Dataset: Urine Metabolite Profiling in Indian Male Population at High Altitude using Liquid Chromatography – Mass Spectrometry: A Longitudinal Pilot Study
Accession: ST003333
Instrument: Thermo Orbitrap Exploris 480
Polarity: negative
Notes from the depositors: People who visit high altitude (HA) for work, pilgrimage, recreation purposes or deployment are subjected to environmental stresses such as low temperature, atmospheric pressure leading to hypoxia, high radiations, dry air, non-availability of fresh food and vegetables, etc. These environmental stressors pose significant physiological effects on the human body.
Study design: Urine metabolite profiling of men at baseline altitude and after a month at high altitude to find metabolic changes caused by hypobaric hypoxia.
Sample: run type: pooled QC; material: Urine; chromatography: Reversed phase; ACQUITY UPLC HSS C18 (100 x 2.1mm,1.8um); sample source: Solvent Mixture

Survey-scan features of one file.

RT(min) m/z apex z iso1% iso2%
7.12 727.280 3.5e6 - - -
7.12 777.298 3.3e6 - - -
7.12 455.154 2.8e6 - - -
7.12 569.131 2.7e6 - - -
7.12 719.234 2.6e6 - - -
7.12 801.353 2.3e6 - - -
7.12 293.138 2.0e6 - - -
7.12 497.201 2.0e6 - - -
7.14 391.196 1.5e7 1 20 -
7.14 359.133 1.5e7 1 16 -
7.14 397.112 1.1e7 - - -
7.14 359.170 9.1e6 - - -
7.14 274.111 8.1e6 - - -
7.14 131.035 2.3e6 - - -
7.14 485.201 2.2e6 - - -
7.14 773.321 2.0e6 - - -
7.16 553.137 1.5e7 1 28 -
7.16 319.139 1.2e7 - - -
7.16 471.222 1.1e7 1 26 -
7.16 295.165 9.4e6 - - -
7.16 381.136 8.5e6 - - -
7.16 230.020 8.2e6 - - -
7.16 626.352 6.8e6 - - -
7.16 533.295 6.6e6 1 33 -
7.16 473.237 5.6e6 - - -
7.16 234.113 4.3e6 - - -
7.16 231.012 3.7e6 - - -
7.16 399.201 3.5e6 - - -
7.16 358.131 3.2e6 - - -
7.16 624.336 3.0e6 - - -
7.16 149.060 2.8e6 - - -
7.16 771.323 2.6e6 - - -
7.16 435.258 2.3e6 - - -
7.16 360.147 1.9e6 - - -
7.17 257.138 1.7e7 1 14 -
7.17 283.165 1.4e7 - - -
7.17 311.149 1.3e7 - - -
7.17 525.268 1.1e7 1 47 -
7.17 309.145 1.0e7 - - -
7.17 631.204 7.0e6 - - -
7.17 285.133 5.8e6 - - -
7.17 643.368 5.3e6 - - -
7.17 769.308 4.5e6 - - -
7.17 301.165 4.3e6 - - -
7.17 464.300 3.7e6 - - -
7.17 629.189 3.3e6 - - -
7.17 913.440 3.0e6 - - -
7.17 282.991 2.8e6 - - -
7.17 771.251 2.8e6 - - -
7.17 513.232 2.4e6 - - -
7.17 367.175 2.4e6 - - -
7.17 499.217 2.1e6 - - -
7.17 404.199 2.1e6 - - -
7.17 683.199 2.0e6 - - -
7.17 819.363 1.9e6 - - -
7.19 723.267 1.4e7 - - -
7.19 269.138 1.3e7 1 14 -
7.19 749.303 1.1e7 - - -
7.19 523.253 8.6e6 - - -
7.19 503.248 8.6e6 - - -
7.19 373.149 7.7e6 - - -
7.19 295.154 7.0e6 - - -
7.19 244.032 6.7e6 - - -
7.19 148.052 6.5e6 - - -
7.19 319.121 4.8e6 - - -
7.19 675.231 4.1e6 - - -
7.19 673.215 3.8e6 - - -
7.19 657.274 3.4e6 - - -
7.19 725.282 2.8e6 - - -
7.19 583.147 2.6e6 - - -
7.19 457.116 2.4e6 - - -
7.19 585.162 2.3e6 - - -
7.21 235.133 1.6e7 - - -
7.21 655.241 1.1e7 - - -
7.21 681.239 8.6e6 1 29 -
7.21 673.252 8.5e6 1 40 -
7.21 751.315 7.5e6 - - -
7.21 633.220 6.9e6 - - -
7.21 483.258 5.1e6 - - -
7.21 640.332 5.1e6 - - -
7.21 669.220 4.6e6 - - -
7.21 657.220 3.9e6 - - -
7.21 317.069 2.9e6 - - -
7.23 385.167 1.7e7 1 22 -
7.23 405.175 1.7e7 1 16 -
7.23 341.069 1.4e7 - - -
7.23 299.095 1.3e7 1 19 -
7.23 745.363 1.0e7 1 38 -
7.23 373.185 9.2e6 - - -
7.23 407.191 6.4e6 - - -
7.23 497.274 6.2e6 - - -
7.23 403.105 5.6e6 - - -
7.23 659.236 4.0e6 - - -
7.23 679.262 3.6e6 - - -
7.23 226.391 3.2e6 - - -
7.23 669.274 3.1e6 - - -
7.23 841.419 2.1e6 - - -
7.23 825.388 2.0e6 - - -
7.24 179.071 9.7e6 - - -
7.24 441.157 7.3e6 - - -
7.24 355.102 7.0e6 - - -
7.24 753.332 6.0e6 - - -
7.24 332.142 5.1e6 - - -
7.24 342.100 4.5e6 - - -
7.24 288.087 4.5e6 - - -
7.24 290.142 4.3e6 - - -
7.24 289.165 4.1e6 - - -
7.24 857.415 4.1e6 - - -
7.24 767.310 4.0e6 - - -
7.24 414.194 4.0e6 - - -
7.24 587.178 2.7e6 - - -
7.24 859.394 2.4e6 - - -
7.24 361.092 2.3e6 - - -
7.24 387.237 2.2e6 - - -
7.24 371.206 2.2e6 - - -
7.26 408.147 1.4e7 - - -
7.26 463.232 1.4e7 - - -
7.26 855.399 1.3e7 - - -
7.26 769.326 1.2e7 1 45 -
7.26 281.138 1.2e7 - - -
7.26 391.232 1.1e7 1 27 -
7.26 771.343 9.3e6 - - -
7.26 895.393 7.9e6 - - -
7.26 843.399 6.9e6 - - -
7.26 162.022 6.2e6 - - -
7.26 220.967 5.1e6 - - -
7.26 367.211 4.4e6 - - -
7.26 841.383 4.2e6 - - -
7.26 857.378 4.0e6 - - -
7.26 915.456 3.8e6 - - -
7.26 845.415 3.3e6 - - -
7.26 548.161 2.7e6 - - -
7.26 623.341 2.2e6 - - -
7.28 354.100 1.6e7 - - -
7.28 212.128 1.4e7 - - -
7.28 532.311 9.5e6 - - -
7.28 403.232 6.5e6 - - -
7.28 355.175 6.1e6 - - -
7.28 351.143 5.7e6 - - -
7.28 267.090 4.8e6 - - -
7.28 437.180 2.9e6 - - -
7.28 727.298 2.5e6 - - -
7.28 530.295 2.3e6 - - -
7.28 530.267 2.3e6 - - -
7.28 813.351 2.2e6 - - -
7.28 323.149 2.2e6 - - -
7.28 831.398 2.0e6 - - -
7.29 497.237 1.4e7 - - -
7.29 377.069 1.1e7 - - -
7.29 269.102 1.1e7 - - -
7.29 267.123 9.5e6 - - -
7.29 365.123 7.6e6 - - -
7.29 343.211 6.4e6 - - -
7.29 339.143 5.6e6 - - -
7.29 272.095 5.3e6 - - -
7.29 341.159 4.7e6 - - -
7.29 357.190 4.2e6 - - -
7.29 410.126 3.5e6 - - -
7.29 811.336 3.1e6 - - -
7.29 231.123 2.9e6 - - -
7.29 659.290 2.8e6 - - -
7.29 475.253 2.8e6 - - -
7.29 211.133 2.8e6 - - -
7.29 519.316 2.6e6 - - -
7.29 377.099 2.6e6 - - -
7.29 381.190 2.1e6 - - -
7.29 237.022 2.1e6 - - -
7.29 217.144 2.0e6 - - -
7.31 671.290 1.0e7 1 33 -
7.31 461.183 8.9e6 1 21 -
7.31 237.112 7.5e6 - - -
7.31 169.123 6.9e6 - - -
7.31 515.284 6.2e6 - - -
7.31 487.159 6.0e6 - - -
7.31 343.222 5.6e6 - - -
7.31 439.196 5.3e6 - - -
7.31 596.273 4.5e6 - - -
7.31 375.074 4.0e6 - - -
7.31 425.217 3.0e6 - - -
7.31 359.206 2.8e6 - - -
7.31 411.183 2.5e6 - - -
7.31 526.246 2.2e6 - - -
7.31 805.362 2.0e6 - - -
7.31 731.347 1.9e6 - - -
7.33 465.247 1.7e7 - - -
7.33 511.253 1.5e7 - - -
7.33 421.149 1.3e7 - - -
7.33 305.159 1.1e7 - - -
7.33 405.211 9.1e6 1 21 -
7.33 165.091 8.2e6 - - -
7.33 673.269 7.2e6 - - -
7.33 807.378 5.5e6 1 61 -
7.33 673.306 5.5e6 1 40 -
7.33 531.279 5.3e6 - - -
7.33 255.123 4.9e6 - - -
7.33 340.085 3.4e6 - - -
7.33 661.305 3.1e6 - - -
7.33 562.228 3.0e6 - - -
7.33 373.258 3.0e6 - - -
7.33 777.352 2.6e6 - - -
7.33 383.170 2.4e6 - - -
7.34 315.180 1.4e7 1 15 -
7.34 215.128 1.3e7 - - -
7.34 348.147 1.2e7 - - -
7.34 423.164 1.0e7 1 29 -
7.34 325.165 9.4e6 1 19 -
7.34 363.165 7.9e6 - - -
7.34 661.269 6.5e6 - - -
7.34 259.154 6.3e6 - - -
7.34 345.227 4.8e6 - - -
7.34 755.311 4.1e6 1 48 -
7.34 709.269 3.0e6 - - -
7.34 353.032 2.9e6 - - -
7.34 216.041 2.9e6 - - -
7.34 733.363 2.2e6 - - -
7.34 517.263 2.0e6 - - -
7.34 747.378 1.9e6 - - -
7.36 405.248 1.7e7 1 21 -
7.36 417.175 1.3e7 1 23 -
7.36 319.175 8.2e6 - - -
7.36 366.100 7.9e6 - - -
7.36 355.138 7.8e6 - - -
7.36 528.262 5.4e6 - - -
7.36 487.217 4.7e6 - - -
7.36 383.206 4.6e6 - - -
7.36 801.352 2.4e6 - - -
7.36 699.286 2.4e6 - - -
7.36 489.232 1.9e6 - - -
7.38 509.274 1.8e7 - - -
7.38 113.024 1.7e7 - - -
7.38 442.189 1.4e7 - - -
7.38 441.139 1.2e7 1 23 -
7.38 663.285 9.8e6 - - -
7.38 731.311 9.4e6 - - -
7.38 853.419 7.0e6 - - -
7.38 349.201 6.9e6 - - -
7.38 279.123 6.6e6 - - -
7.38 757.327 6.5e6 1 34 -
7.38 751.316 6.3e6 1 43 -
7.38 379.115 6.0e6 - - -
7.38 226.390 4.3e6 - - -
7.38 356.116 3.2e6 - - -
7.38 697.269 2.9e6 - - -
7.38 176.028 2.4e6 - - -
7.38 444.194 2.4e6 - - -
7.39 711.285 1.3e7 - - -
7.39 350.163 1.2e7 1 17 -
7.39 167.107 8.9e6 - - -
7.39 529.264 7.8e6 - - -
7.39 419.227 6.8e6 - - -
7.39 773.358 5.1e6 - - -
7.39 228.131 5.0e6 - - -
7.39 729.314 5.0e6 - - -
7.39 477.232 4.8e6 - - -
7.39 265.143 4.6e6 - - -
7.39 272.128 4.0e6 - - -
7.39 213.149 3.8e6 - - -
7.39 641.352 3.7e6 - - -
7.39 772.345 2.8e6 - - -
7.39 117.019 2.4e6 - - -
7.39 379.211 1.9e6 - - -
7.41 553.227 1.5e7 1 22 -
7.41 567.315 1.0e7 1 33 -
7.41 485.237 8.8e6 1 25 -
7.41 327.180 8.2e6 - - -
7.41 319.121 5.9e6 - - -
7.41 266.035 4.6e6 - - -
7.41 181.123 4.6e6 - - -
7.41 546.290 4.4e6 - - -
7.41 412.178 4.4e6 - - -
7.41 337.164 4.3e6 - - -
7.41 415.232 4.0e6 - - -
7.41 759.378 3.6e6 - - -
7.41 144.066 3.2e6 - - -
7.41 426.158 2.6e6 - - -
7.41 158.082 2.3e6 - - -
7.43 467.263 1.7e7 - - -
7.43 497.274 1.3e7 1 27 -
7.43 162.022 1.1e7 - - -
7.43 663.358 8.4e6 - - -
7.43 455.191 5.5e6 - - -
7.43 365.159 4.4e6 - - -
7.43 675.357 3.7e6 - - -
7.43 699.321 3.6e6 - - -
7.43 367.151 3.2e6 - - -
7.43 423.147 3.1e6 - - -
7.43 363.201 2.8e6 - - -
7.43 362.163 2.4e6 - - -
7.43 251.030 2.1e6 - - -
7.44 513.268 1.0e7 1 31 -
7.44 353.123 9.3e6 1 21 -
7.44 327.090 4.8e6 - - -
7.44 497.201 4.7e6 - - -
7.44 739.352 4.7e6 - - -
7.44 409.222 3.3e6 - - -
7.46 333.154 1.7e7 1 15 -
7.46 237.112 8.6e6 - - -
7.46 155.107 7.3e6 - - -
7.46 385.149 7.3e6 - - -
7.46 413.199 7.0e6 1 30 -
7.46 224.128 5.9e6 - - -
7.46 318.137 4.4e6 - - -
7.46 464.300 3.6e6 - - -
7.46 775.316 3.6e6 - - -
7.46 379.151 2.5e6 - - -
7.46 795.341 2.1e6 - - -
7.48 627.373 1.6e7 1 44 8
7.48 317.159 1.5e7 - - -
7.48 283.118 1.3e7 - - -
7.48 391.196 1.2e7 1 20 -
7.48 377.180 1.1e7 - - -
7.48 183.102 9.1e6 - - -
7.48 841.382 3.7e6 - - -
7.48 376.178 3.1e6 - - -
7.48 793.326 3.0e6 - - -
7.48 687.357 2.7e6 - - -
7.48 711.320 2.6e6 - - -
7.48 387.183 2.1e6 - - -
7.48 427.232 2.1e6 - - -
7.48 499.217 2.0e6 - - -
7.49 261.043 1.2e7 1 12 -
7.49 509.237 1.1e7 - - -
7.49 517.300 8.0e6 1 26 -
7.49 379.121 7.5e6 - - -
7.49 691.316 7.3e6 - - -
7.49 402.194 7.1e6 - - -
7.49 360.184 7.0e6 - - -
7.49 304.158 6.9e6 - - -
7.49 273.133 5.5e6 - - -
7.49 329.196 5.5e6 - - -
7.49 321.181 5.5e6 - - -
7.49 757.363 5.5e6 - - -
7.49 677.336 4.7e6 - - -
7.49 566.294 4.6e6 - - -
7.49 169.123 4.5e6 - - -
7.49 275.004 3.6e6 - - -
7.49 769.326 3.5e6 - - -
7.49 329.232 3.3e6 - - -
7.49 501.269 2.7e6 - - -
7.49 761.357 2.4e6 - - -
7.49 769.362 2.0e6 - - -
7.51 313.110 1.4e7 1 17 -
7.51 199.804 1.4e7 - - -
7.51 526.246 1.2e7 1 39 -
7.51 300.180 8.8e6 - - -
7.51 273.076 8.6e6 - - -
7.51 357.263 8.3e6 - - -
7.51 257.175 8.0e6 - - -
7.51 355.175 7.9e6 - - -
7.51 365.141 7.8e6 - - -
7.51 239.128 6.8e6 - - -
7.51 475.217 6.1e6 - - -
7.51 277.020 6.0e6 - - -
7.51 689.337 5.6e6 - - -
7.51 331.211 5.3e6 - - -
7.51 430.206 5.0e6 - - -
7.51 257.138 4.8e6 - - -
7.51 369.173 4.3e6 - - -
7.51 287.185 3.8e6 - - -
7.51 525.232 2.9e6 - - -
7.51 293.105 2.3e6 - - -
7.53 297.934 8.9e6 - - -
7.53 353.159 5.8e6 - - -
7.53 299.931 5.3e6 - - -
7.53 325.201 5.1e6 - - -
7.53 351.180 4.4e6 - - -
7.53 169.086 2.1e6 - - -
7.54 215.128 1.5e7 - - -
7.54 809.430 1.1e7 - - -
7.54 419.263 8.9e6 1 22 -
7.54 927.492 5.9e6 - - -
7.54 797.430 5.2e6 1 71 -
7.54 301.165 4.9e6 - - -
7.54 565.299 4.3e6 - - -
7.54 539.284 3.6e6 - - -
7.54 263.128 3.3e6 - - -
7.54 931.416 3.0e6 - - -
7.54 744.288 2.9e6 - - -
7.54 346.168 2.1e6 - - -
7.56 226.144 1.7e7 - - -
7.56 861.373 1.1e7 1 44 -
7.56 883.466 1.0e7 1 65 -
7.56 267.123 6.7e6 - - -
7.56 226.389 5.9e6 - - -
7.56 813.316 5.7e6 1 41 -
7.56 827.404 4.8e6 - - -
7.56 101.046 4.3e6 - - -
7.56 289.038 3.3e6 - - -
7.56 837.388 3.3e6 - - -
7.56 480.222 3.2e6 - - -
7.56 753.368 2.2e6 - - -
7.56 881.451 2.0e6 - - -
7.58 463.253 1.3e7 1 19 -
7.58 431.136 8.4e6 - - -
7.58 893.451 7.9e6 1 72 -
7.58 384.183 7.1e6 1 30 -
7.58 755.347 6.8e6 - - -
7.58 297.181 6.6e6 - - -
7.58 428.199 5.3e6 - - -
7.58 103.501 5.2e6 - - -
